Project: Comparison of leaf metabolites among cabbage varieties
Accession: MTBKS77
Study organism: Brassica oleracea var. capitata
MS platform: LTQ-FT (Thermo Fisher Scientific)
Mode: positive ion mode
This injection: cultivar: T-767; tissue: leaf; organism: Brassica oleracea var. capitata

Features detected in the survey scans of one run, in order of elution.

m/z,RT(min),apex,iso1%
312.000,2.48,9.6e3,-
550.828,2.54,4.5e3,-
376.046,2.54,1.9e3,-
381.036,2.57,2.2e3,-
821.864,2.59,2.4e3,-
1124.797,2.59,2.2e3,-
312.998,2.73,6.8e3,-
1114.521,2.73,2.8e3,-
223.566,2.73,2.2e3,-
267.951,2.76,1.5e4,-
307.989,2.76,3.7e3,-
236.186,2.78,2.9e3,-
312.998,2.84,7.5e3,-
313.992,2.87,3.4e3,-
1120.728,2.91,5.1e3,-
1080.219,2.91,3.7e3,-
1125.607,2.91,3.5e3,-
821.390,2.91,2.7e3,-
829.389,2.94,2.1e3,-
610.274,2.97,1.1e4,-
223.563,2.97,3.4e3,-
1118.651,2.97,1.9e3,-
310.007,2.97,1.9e3,-
307.989,3.00,3.5e3,-
821.892,3.00,2.2e3,-
1123.053,3.00,2.1e3,-
380.042,3.00,1.1e3,-
223.561,3.03,1.8e3,-
1125.726,3.06,3.3e3,-
378.035,3.09,3.5e4,13
311.001,3.09,2.1e4,-
829.893,3.09,2.2e3,-
308.977,3.09,1.7e3,-
1123.457,3.09,1.6e3,-
312.998,3.13,6.6e3,-
1217.518,3.13,3.2e3,-
1119.653,3.13,1.6e3,-
236.184,3.17,2.4e4,-
235.186,3.17,1.7e3,-
235.179,3.20,2.9e4,-
223.565,3.20,2.3e3,-
1139.582,3.20,2.2e3,-
380.022,3.20,1.2e3,-
1140.734,3.22,1.1e3,-
267.951,3.25,1.5e4,-
312.998,3.25,7.5e3,-
269.948,3.25,3.8e3,-
309.986,3.25,2.8e3,-
1103.641,3.25,2.1e3,-
310.009,3.25,9.3e2,-
311.001,3.28,1.9e4,-
267.951,3.28,1.2e4,-
540.612,3.28,6.2e3,-
1123.508,3.28,2.4e3,-
1419.192,3.28,2.3e3,-
611.266,3.36,3.2e3,-
829.390,3.36,3.1e3,-
611.310,3.36,1.6e3,-
380.032,3.42,1.1e4,-
1220.566,3.42,3.0e3,-
821.390,3.42,2.5e3,-
309.005,3.45,1.7e4,-
313.992,3.45,4.1e3,-
1233.551,3.45,2.3e3,-
609.211,3.45,1.9e3,-
835.413,3.48,2.4e3,-
1114.487,3.48,1.2e3,-
309.004,3.51,2.1e4,-
810.341,3.51,7.1e3,76
309.986,3.51,3.0e3,-
1123.792,3.51,2.4e3,-
378.027,3.51,2.0e3,-
1217.469,3.54,2.6e3,-
235.186,3.54,2.4e3,-
311.992,3.58,6.1e3,-
611.277,3.58,3.1e3,-
811.942,3.58,1.6e3,-
843.403,3.58,1.5e3,-
818.436,3.58,1.1e3,-
376.034,3.61,7.2e3,-
818.870,3.61,2.1e3,-
821.862,3.61,1.5e3,-
1218.521,3.64,2.4e3,-
1217.647,3.64,1.4e3,-
1124.722,3.67,8.2e3,-
382.029,3.67,1.6e3,-
380.032,3.70,1.1e4,-
609.229,3.70,3.5e3,-
378.040,3.81,3.7e3,-
1101.558,3.81,2.1e3,-
810.980,3.81,1.5e3,-
309.980,3.81,1.0e3,-
311.995,3.84,3.6e4,-
269.948,3.84,4.3e3,-
223.565,3.84,2.6e3,-
818.899,3.87,3.8e3,-
308.977,3.87,2.2e3,-
266.957,3.87,1.9e3,-
1234.556,3.90,1.5e3,-
311.001,3.93,2.1e4,-
